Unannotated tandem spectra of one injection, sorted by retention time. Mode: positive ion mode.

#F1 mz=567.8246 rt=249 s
465.2830(186)
447.2545(149)
436.2390(141)
430.2592(122)
352.1788(173)
335.1710(118)
334.1670(702)
295.1536(146)
251.1239(172)
209.1125(188)
186.1300(161)
186.0941(139)
181.1142(266)
168.0820(1000)
150.0698(572)
140.0845(967)
136.0895(147)
70.0337(126)

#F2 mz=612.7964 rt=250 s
612.7964(225)
521.7453(51)
521.2449(200)
520.7437(625)
520.2419(1000)
461.7012(50)
308.1197(46)
150.0695(76)

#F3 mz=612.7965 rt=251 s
612.7969(231)
521.7455(46)
521.2451(200)
520.7438(625)
520.2421(1000)
461.7003(49)
308.1192(48)
150.0696(79)

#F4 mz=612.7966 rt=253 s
612.7969(201)
521.7450(50)
521.2448(206)
520.7438(604)
520.2421(1000)
461.7015(53)
308.1193(52)
150.0696(90)

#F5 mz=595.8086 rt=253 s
482.7785(118)
482.2777(198)
447.2562(231)
436.2387(174)
389.7224(111)
352.1787(152)
335.1695(141)
334.1673(644)
295.1532(123)
251.1249(125)
243.0990(161)
220.1176(144)
215.1025(339)
186.0938(170)
170.0771(167)
168.0819(897)
150.0693(616)
140.0841(1000)

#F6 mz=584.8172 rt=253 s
559.3220(104)
482.2782(114)
447.2547(230)
436.2383(137)
352.1786(158)
335.1702(134)
334.1671(617)
251.1250(156)
243.0978(126)
220.1178(135)
215.1015(317)
186.0937(142)
170.0764(157)
168.0818(837)
150.0694(559)
141.0873(94)
140.0842(1000)
70.0337(130)

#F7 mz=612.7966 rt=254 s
612.7960(195)
521.7447(55)
521.2438(207)
520.7432(651)
520.2419(1000)
511.2350(42)
308.1223(51)
150.0699(90)

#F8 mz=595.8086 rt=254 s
503.7517(169)
503.2497(212)
482.2780(186)
447.2540(223)
436.2384(201)
352.1789(154)
335.1703(154)
334.1666(675)
295.1548(124)
251.1239(142)
243.0990(144)
215.1011(313)
186.0946(171)
170.0756(166)
168.0822(931)
150.0695(655)
140.0839(1000)
70.0335(117)

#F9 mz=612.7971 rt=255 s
612.7971(195)
521.7455(50)
521.2443(202)
520.7433(589)
520.2415(1000)
461.7014(53)
308.1209(41)
150.0697(83)

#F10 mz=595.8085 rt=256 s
503.7531(130)
503.2500(200)
482.2788(182)
447.2533(178)
436.2417(206)
432.7388(123)
352.1786(145)
335.1703(142)
334.1673(671)
251.1253(144)
243.0984(158)
215.1010(312)
186.0935(159)
170.0764(185)
168.0818(1000)
150.0693(853)
141.0874(126)
140.0838(990)

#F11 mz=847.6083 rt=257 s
847.6084(1000)
845.5937(797)
829.5952(53)
827.5832(54)
511.3719(65)
452.2987(46)
434.2833(51)
294.1607(59)
116.0450(35)

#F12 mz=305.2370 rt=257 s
201.1461(334)
187.1292(425)
185.1142(299)
173.1127(199)
171.0969(316)
161.1118(1000)
159.0960(853)
157.0799(462)
147.0945(669)
145.0785(491)
143.0631(188)
133.0781(276)
131.0617(207)
127.0869(239)
121.0767(171)
119.0608(614)
107.0589(193)
105.0434(493)

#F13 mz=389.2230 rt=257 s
389.2218(1000)
387.2942(72)
387.2404(125)
387.2011(106)
255.1967(76)
223.0509(92)
197.1120(62)
183.0954(90)
152.0361(66)
137.0352(82)
131.0616(59)
121.0743(71)
115.0627(100)
115.0266(57)
107.0581(62)
105.0428(141)
95.0607(56)
91.0257(103)

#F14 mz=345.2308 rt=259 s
345.2296(1000)
343.2178(107)
246.2063(44)
241.0799(79)
171.0959(54)
163.1265(45)
161.1085(50)
157.0793(74)
145.0791(88)
143.0627(41)
133.0757(56)
122.0449(59)
119.0614(56)
115.0135(57)
112.9653(47)
107.0603(58)
105.0426(94)
93.0407(47)

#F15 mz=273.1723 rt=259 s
215.1271(303)
175.0915(488)
171.0966(432)
159.0966(389)
157.0799(575)
156.0718(329)
147.0959(342)
145.0785(337)
143.0637(335)
142.0553(296)
137.0728(1000)
135.0569(513)
133.0764(442)
131.0617(287)
122.0475(377)
119.0605(406)
109.0750(438)
107.0587(322)

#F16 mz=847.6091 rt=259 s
847.6071(1000)
845.5943(977)
844.5856(102)
830.6057(56)
829.6084(66)
828.5869(51)
827.5871(83)
595.4686(60)
594.4583(182)
511.3710(64)
481.3718(178)
452.2913(56)
434.2857(52)
368.2816(105)
215.1047(68)
142.0636(45)
114.1017(191)
100.0846(87)

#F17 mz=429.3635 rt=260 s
429.3629(1000)
371.2904(95)
370.2875(402)
353.2796(54)
352.2758(215)
308.2845(19)
306.2692(22)
254.2332(23)
159.0634(19)
158.0600(262)
117.0482(29)
116.0451(437)
114.0293(20)
112.0500(56)
97.0739(19)
88.0466(22)
70.0339(54)

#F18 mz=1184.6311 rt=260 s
1184.6324(1000)
1169.6339(40)
1168.6282(58)
1026.5414(66)
1025.5389(132)
733.3941(40)
633.3659(54)
632.3649(164)
519.2793(126)
437.2452(42)
436.2390(222)
420.1863(142)
408.2442(45)
335.1700(65)
334.1673(318)
251.1257(41)
168.0820(180)
140.0844(53)

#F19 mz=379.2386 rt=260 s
379.2376(1000)
377.2653(40)
377.2266(36)
341.1509(91)
339.1831(44)
337.1934(108)
265.1278(90)
241.0918(72)
227.1199(31)
197.0830(32)
195.0832(31)
181.0829(34)
170.0857(34)
145.0781(53)
143.0629(35)
136.0402(41)
119.0567(29)
105.0423(32)

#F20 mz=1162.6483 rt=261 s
1145.6469(263)
1144.6379(251)
733.4125(203)
609.3712(215)
608.3648(569)
495.2765(356)
436.2477(162)
421.1911(195)
420.1869(935)
412.2357(182)
337.1847(156)
336.1830(1000)
334.1656(165)
308.1506(278)
243.0975(547)
215.1059(186)
170.0988(165)
168.0801(171)

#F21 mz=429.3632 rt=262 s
429.3633(1000)
371.2908(103)
370.2874(414)
353.2791(62)
352.2762(226)
306.2706(25)
158.0598(297)
117.0486(40)
116.0450(611)
112.0502(78)
97.0738(25)
88.0470(27)
71.0177(34)
70.0335(75)

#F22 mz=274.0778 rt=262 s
172.0966(343)
140.1204(985)
139.1125(1000)
138.1046(167)
124.0881(46)
110.0708(105)
98.0667(52)
97.0567(103)
96.0529(796)

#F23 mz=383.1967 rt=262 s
383.1966(931)
381.2080(59)
342.1548(87)
341.1453(417)
266.1327(162)
265.1279(773)
241.0898(1000)
223.0771(178)
195.0983(67)
177.1444(64)
159.0964(65)
158.0860(57)
157.0851(58)
149.0733(73)
141.0275(58)
123.0212(60)
119.0594(77)
105.0429(112)

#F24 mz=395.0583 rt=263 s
395.0587(1000)
393.0596(634)
335.0344(302)
333.0348(229)
313.1312(331)
253.1059(711)
183.0816(238)
165.0696(546)
157.0806(191)
143.0630(251)
141.0685(422)
137.0731(927)
135.0571(446)
123.0559(710)
121.0401(352)
109.0387(446)
105.0430(195)
95.0577(169)

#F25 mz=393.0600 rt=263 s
393.0596(817)
335.0348(301)
333.0365(319)
313.1295(340)
253.1056(647)
183.0822(248)
165.0705(606)
148.0663(201)
147.0577(218)
141.0681(490)
137.0731(952)
135.0572(352)
129.0461(214)
123.0557(1000)
121.0401(376)
113.0345(200)
109.0385(373)
105.0433(239)

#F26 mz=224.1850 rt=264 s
165.1445(123)
147.0949(271)
137.0731(146)
133.0774(308)
123.0914(172)
119.0605(171)
109.0756(530)
109.0384(131)
107.0585(233)
105.0425(240)
95.0571(1000)
95.0218(158)
93.0428(281)
91.0264(305)
81.0399(725)
79.0239(230)
69.0387(148)
67.0225(156)

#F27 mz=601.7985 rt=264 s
482.2779(202)
447.2531(220)
436.2393(139)
352.1787(167)
335.1693(139)
334.1671(589)
278.1955(335)
251.1242(137)
243.0983(168)
220.1176(125)
215.1017(340)
186.0941(173)
186.0311(107)
184.0330(288)
170.0768(239)
168.0815(888)
140.0842(1000)
70.0339(122)

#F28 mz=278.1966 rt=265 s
278.1968(1000)
220.1524(54)
205.0847(68)
201.0336(54)
191.0667(57)
179.0697(63)
177.0717(58)
160.9749(53)
147.0555(53)
133.0777(56)
133.0399(61)
129.0447(52)
119.0611(88)
105.0421(120)
98.9463(81)
95.0565(49)
91.0264(88)
84.9320(79)

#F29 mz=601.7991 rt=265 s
482.2779(156)
447.2566(210)
436.2379(193)
377.2639(125)
352.1793(147)
334.1672(735)
285.2075(131)
251.1253(147)
243.0986(186)
215.1016(293)
186.0931(128)
186.0309(148)
184.0334(336)
170.0774(154)
169.0863(136)
168.0814(927)
140.0842(1000)
70.0332(124)

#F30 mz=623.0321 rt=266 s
623.0316(1000)
558.0161(237)
541.0074(90)
540.0042(716)
478.9827(37)
477.9854(298)
475.9910(165)
457.9814(46)
455.9828(146)
415.9662(96)
413.9708(85)
393.9639(168)
351.9506(54)
334.1676(56)
331.9443(81)
289.9325(45)
168.0819(73)
140.0836(71)

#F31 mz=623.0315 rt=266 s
623.0317(1000)
558.0164(270)
541.0086(108)
540.0043(835)
477.9855(308)
475.9898(177)
457.9777(45)
455.9836(159)
415.9676(98)
413.9712(112)
393.9637(168)
353.9467(38)
351.9505(71)
334.1673(66)
331.9445(94)
289.9317(51)
168.0817(81)
140.0845(105)

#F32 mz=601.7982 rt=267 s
599.7853(155)
506.7271(268)
506.2269(419)
447.2585(233)
436.2434(168)
352.1779(218)
334.1676(756)
285.2092(145)
243.0974(220)
220.1165(200)
215.1009(437)
184.0337(252)
170.0751(175)
168.0818(910)
150.0683(207)
141.0877(130)
140.0842(1000)
120.0549(155)

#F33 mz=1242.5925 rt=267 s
1242.5933(1000)
1240.6461(120)
1239.6429(169)
1238.6448(108)
1059.4783(88)
1058.4957(71)
1057.4874(141)
501.3654(37)
500.0959(41)
498.0995(64)
495.2735(43)
480.3840(49)
442.2900(72)
436.2357(114)
336.1819(83)
334.1651(83)
168.0791(86)
140.0836(47)

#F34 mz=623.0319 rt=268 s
623.0314(1000)
559.0172(33)
558.0150(231)
541.0070(89)
540.0046(763)
477.9857(297)
475.9910(167)
457.9789(40)
455.9842(138)
415.9679(99)
413.9713(98)
393.9646(143)
351.9511(63)
334.1683(58)
331.9446(73)
289.9329(39)
168.0813(42)
140.0844(68)

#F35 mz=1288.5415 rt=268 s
1288.5426(1000)
1286.5419(854)
1104.4381(70)
1103.4382(128)
1102.4403(83)
1101.4348(122)
480.3847(47)
479.3825(80)
442.2885(61)

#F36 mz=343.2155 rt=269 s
343.2156(1000)
341.2013(82)
209.1140(62)
197.1169(83)
173.1112(60)
171.0955(46)
169.0852(50)
161.0744(50)
155.0643(83)
145.0781(92)
143.0635(54)
131.0634(57)
129.0468(73)
119.0605(70)
117.0427(105)
107.0583(60)
105.0445(108)
93.0408(47)

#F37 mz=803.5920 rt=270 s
671.5261(413)
654.5186(278)
653.5150(558)
636.5078(302)
635.5047(815)
618.4990(607)
617.4932(1000)
600.4860(314)
599.4824(732)
321.2696(265)
315.2212(347)
273.1715(330)
173.1128(254)
161.1110(267)
147.0947(355)
135.0938(291)
133.0781(269)
121.0766(317)

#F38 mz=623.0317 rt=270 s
623.0320(1000)
558.0152(259)
541.0071(81)
540.0040(746)
478.9833(35)
477.9850(287)
475.9904(151)
457.9816(40)
455.9836(133)
415.9660(98)
413.9714(88)
393.9646(138)
351.9518(54)
331.9452(70)
289.9318(37)

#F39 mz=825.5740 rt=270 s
825.5746(1000)
823.5557(8)
767.5625(10)
766.5568(18)
765.5557(49)
501.3612(11)
480.3884(6)
479.3790(15)
443.2952(10)
442.2870(36)
431.2426(7)
417.2529(12)
334.1731(6)
251.1254(8)
243.0988(7)
215.0986(6)
168.0807(18)
140.0848(18)

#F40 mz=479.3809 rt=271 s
479.3805(1000)
421.3087(96)
420.3049(348)
403.2969(32)
402.2940(108)
175.1260(27)
159.0635(20)
158.0602(261)
133.0773(23)
119.0606(20)
117.0483(33)
116.0451(423)
114.0289(21)
112.0498(63)
95.0576(26)
93.0419(25)
88.0471(22)
70.0338(59)

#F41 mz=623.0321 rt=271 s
623.0317(1000)
558.0154(243)
541.0051(91)
540.0040(788)
478.9833(35)
477.9855(289)
475.9901(161)
455.9827(136)
415.9676(103)
413.9703(104)
393.9642(152)
353.9473(38)
351.9518(66)
331.9438(70)
289.9324(42)

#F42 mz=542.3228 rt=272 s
542.3214(151)
524.3097(49)
185.0576(60)
184.0544(1000)
124.9754(76)
114.1022(73)
104.0805(243)

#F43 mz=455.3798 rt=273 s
455.3797(1000)
397.3076(109)
396.3041(379)
379.2960(48)
378.2928(201)
352.3127(21)
332.2843(22)
159.0632(25)
158.0601(271)
117.0487(28)
116.0452(466)
114.0296(23)
112.0498(57)
95.0574(31)
88.0471(25)
81.0399(21)
71.0181(25)
70.0339(50)

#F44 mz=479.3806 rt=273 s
479.3804(1000)
422.3128(19)
421.3101(109)
420.3053(319)
418.2870(41)
403.2970(31)
402.2938(104)
159.0636(21)
158.0602(222)
133.0777(22)
121.0763(30)
117.0478(20)
116.0453(325)
112.0498(56)
95.0576(20)
93.0416(18)
88.0473(21)
70.0337(37)

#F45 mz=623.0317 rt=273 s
623.0317(1000)
558.0142(225)
541.0067(80)
540.0043(754)
477.9862(292)
475.9904(149)
457.9796(39)
455.9829(148)
415.9664(90)
413.9713(102)
393.9633(148)
351.9515(63)
331.9450(80)
289.9315(41)

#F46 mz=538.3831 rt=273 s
538.3846(88)
383.2826(89)
225.1520(45)
224.1486(261)
196.1523(113)
184.0539(107)
115.1056(73)
114.1021(1000)
100.0852(104)

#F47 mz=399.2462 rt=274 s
397.2126(166)
372.0477(225)
371.0423(522)
367.1014(374)
353.0281(201)
341.1137(243)
340.1149(372)
339.1800(179)
339.1062(254)
335.0701(217)
308.0829(280)
296.1207(283)
280.0854(188)
242.9876(175)
241.0089(487)
143.0619(195)
119.0606(204)
109.0755(1000)

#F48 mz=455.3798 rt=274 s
455.3795(1000)
397.3070(98)
396.3045(392)
379.2952(46)
378.2925(186)
332.2824(22)
159.0620(30)
158.0597(255)
117.0475(23)
116.0450(434)
114.0291(18)
112.0502(53)
95.0577(26)
88.0462(29)
81.0397(24)
73.9930(19)
71.0184(27)
70.0331(60)

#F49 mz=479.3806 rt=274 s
479.3803(1000)
476.3126(24)
422.3148(25)
421.3077(105)
420.3053(337)
418.2865(23)
403.2956(28)
402.2957(96)
217.1382(23)
159.0649(32)
158.0599(223)
117.0478(29)
116.0451(375)
114.0300(25)
112.0501(55)
105.0435(27)
95.0577(22)
70.0340(47)

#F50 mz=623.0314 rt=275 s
623.0312(1000)
558.0147(257)
541.0077(95)
540.0041(790)
477.9855(270)
475.9888(157)
457.9802(52)
455.9824(135)
415.9675(99)
413.9709(118)
393.9631(169)
373.9584(36)
353.9474(41)
351.9521(65)
331.9438(87)
289.9321(43)
287.9368(36)

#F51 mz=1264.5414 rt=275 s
1264.5431(1000)
1262.5419(905)
1106.4587(71)
1105.4457(95)
1104.4567(82)
1103.4492(121)
535.2946(42)
334.1681(73)

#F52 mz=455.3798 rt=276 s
455.3797(1000)
397.3086(104)
396.3044(403)
379.2937(48)
378.2940(208)
159.0629(36)
158.0600(296)
117.0474(45)
116.0450(483)
114.0279(24)
112.0499(69)
109.0751(27)
95.0577(47)
88.0475(31)
70.0334(60)

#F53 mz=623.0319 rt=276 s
623.0322(1000)
558.0143(257)
541.0063(80)
540.0034(816)
478.9832(40)
477.9858(287)
475.9901(171)
457.9790(51)
455.9832(163)
415.9661(100)
413.9712(107)
393.9638(173)
351.9515(61)
331.9449(70)
290.9164(35)
289.9313(49)
269.9231(45)

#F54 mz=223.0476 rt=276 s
210.9914(139)
209.9955(114)
208.9951(1000)
208.0162(84)
207.0152(850)
196.9572(41)
192.9804(69)
191.9846(135)
190.9824(734)
180.9642(45)
169.0159(72)
151.0002(58)
132.9896(47)
73.0161(44)

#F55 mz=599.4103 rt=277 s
599.4084(1000)
508.3444(355)
507.3443(962)
281.1787(227)
235.1343(206)
233.1380(559)
221.1357(522)
207.1209(271)
203.1256(350)
197.1137(219)
195.1005(219)
183.0990(370)
171.0975(216)
165.0703(537)
159.0980(203)
157.0811(355)
145.0791(256)
133.0764(305)

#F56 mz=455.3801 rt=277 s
455.3802(1000)
397.3066(114)
396.3049(290)
379.2942(47)
378.2956(178)
282.2677(57)
199.9799(38)
158.0596(216)
157.0806(29)
147.0953(30)
133.0779(52)
117.0482(41)
116.0451(429)
114.0306(37)
112.0492(79)
109.0749(55)
88.0466(33)
70.0335(64)

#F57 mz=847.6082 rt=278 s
847.6089(1000)
845.5915(167)
844.5826(34)
829.6004(34)
709.4933(26)
708.4795(64)
707.4859(216)
530.3750(27)
529.3712(49)
512.3796(24)
511.3740(62)
452.3023(37)
434.2873(36)
402.2678(35)
294.1596(53)
168.0814(38)
114.1015(28)
70.0349(23)

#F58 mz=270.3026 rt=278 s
270.3024(1000)
207.1026(13)
187.2076(47)
186.2027(322)
184.1868(22)
159.0966(17)
157.0797(15)
143.0665(15)
102.1003(17)

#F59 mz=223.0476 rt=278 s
210.9881(103)
209.9939(138)
208.9953(1000)
208.0125(97)
207.0150(803)
196.9613(76)
192.9622(56)
191.9806(135)
190.9832(506)
176.9652(71)
169.0151(88)
165.0486(66)
151.0061(76)
150.9855(87)
133.0252(59)
128.0390(81)
102.9185(55)
91.0286(84)

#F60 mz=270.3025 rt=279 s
270.3025(1000)
187.2039(16)
186.2026(287)
184.1885(15)
171.0952(12)
157.0783(13)
143.0643(19)
142.0559(18)
135.0570(12)
119.0607(13)
107.0603(12)
105.0423(17)
102.1024(21)
93.0429(25)

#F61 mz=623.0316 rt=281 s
623.0326(1000)
558.0146(266)
541.0085(78)
540.0038(789)
478.9811(38)
477.9855(285)
475.9904(168)
457.9777(51)
455.9829(162)
415.9662(105)
413.9715(102)
395.9616(41)
393.9647(158)
353.9472(38)
351.9511(70)
331.9442(94)
289.9312(55)
269.9234(41)

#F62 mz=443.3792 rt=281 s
443.3789(1000)
405.1557(26)
386.3098(27)
385.3073(80)
384.3029(387)
367.2960(68)
366.2929(199)
320.2860(40)
268.2531(35)
236.1318(41)
159.0628(27)
158.0600(270)
116.0453(351)
112.0505(66)
105.0434(30)
88.0464(47)
83.0567(31)
70.0333(52)

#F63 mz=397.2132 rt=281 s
397.2080(1000)
357.1417(120)
355.1655(226)
279.1449(434)
265.1289(214)
255.1055(246)
241.0893(168)
237.0945(124)
211.0947(89)
201.1098(135)
197.1835(120)
172.0675(77)
159.0607(79)
136.0383(126)
121.0406(71)
119.0609(125)
109.0751(367)
105.0434(102)

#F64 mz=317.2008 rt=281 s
225.0263(1000)
207.0138(271)
183.0984(319)
173.1124(309)
157.0792(465)
147.0932(323)
147.0576(271)
145.0791(511)
143.0614(385)
133.0770(403)
131.0612(582)
129.0455(312)
123.0928(274)
119.0613(449)
117.0445(357)
107.0589(352)
105.0421(354)
91.0263(342)

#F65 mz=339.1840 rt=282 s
339.1827(1000)
331.2029(198)
323.1944(170)
321.2223(222)
207.1035(200)
163.0527(340)
159.0992(174)
158.0911(200)
135.0585(344)
131.0615(166)
121.0775(299)
117.0446(495)
111.0924(176)
111.0187(307)
109.0746(194)
107.0206(334)
105.0429(239)
79.0232(458)

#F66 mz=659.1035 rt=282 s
659.1020(306)
626.1270(92)
625.1242(389)
624.1286(309)
623.1265(1000)
579.1350(49)
426.0890(133)
425.0936(78)
424.0899(435)
380.0976(46)
222.0040(99)

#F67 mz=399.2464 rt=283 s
397.1928(398)
357.1405(162)
229.1066(130)
211.0948(127)
201.1098(212)
196.0710(129)
186.0858(133)
173.1131(125)
173.0767(157)
172.0691(152)
161.0760(109)
159.0594(235)
146.0523(110)
145.0784(189)
135.0567(123)
131.0611(174)
119.0607(173)
109.0744(1000)

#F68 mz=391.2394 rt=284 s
391.2397(1000)
389.2604(74)
389.1899(272)
347.1687(86)
329.2371(59)
298.2648(94)
225.0246(98)
195.0106(57)
188.9685(68)
159.0959(56)
155.0656(82)
149.0760(64)
145.0799(106)
143.0635(63)
135.0947(57)
123.0568(94)
105.0441(80)
105.0076(146)

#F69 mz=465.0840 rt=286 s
465.0833(943)
407.0591(1000)
405.0599(880)
325.1306(469)
249.0173(258)
247.0217(226)
211.0953(242)
169.0823(246)
167.0859(414)
155.0639(276)
141.0470(215)
135.0565(505)
125.0713(300)
123.0555(422)
109.0383(428)
107.0590(584)
105.0437(245)
95.0216(207)

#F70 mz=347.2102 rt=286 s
347.2103(1000)
345.2258(83)
345.1961(132)
311.0526(112)
305.1614(169)
293.0419(254)
227.0109(80)
217.0246(65)
191.0043(118)
167.0029(164)
156.0148(217)
148.9904(208)
145.0781(62)
133.0778(61)
130.9789(280)
107.0579(140)
95.0576(91)
91.0263(66)

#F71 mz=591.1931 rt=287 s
558.2162(78)
557.2134(374)
556.2187(313)
555.2150(1000)

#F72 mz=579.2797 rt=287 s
579.2830(260)
577.3923(61)
422.1702(49)
421.1684(98)
354.2606(238)
353.2582(1000)
341.0409(116)
248.9896(105)
230.9765(141)
148.9994(79)
115.0113(51)

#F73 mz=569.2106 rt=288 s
474.2163(77)
443.1620(189)
442.1678(83)
441.1660(213)
316.0587(48)
314.0597(101)
288.0629(140)
286.0634(278)
184.0534(46)
121.0574(61)
120.0551(442)
101.0874(46)
100.0847(1000)

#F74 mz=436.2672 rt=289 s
418.2566(59)
157.0141(49)
156.0111(1000)
137.9987(657)

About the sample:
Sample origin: Cyanobacteria
MS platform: maXis
Run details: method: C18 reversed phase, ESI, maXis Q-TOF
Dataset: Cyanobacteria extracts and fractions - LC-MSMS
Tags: Cyanobacteria
Repository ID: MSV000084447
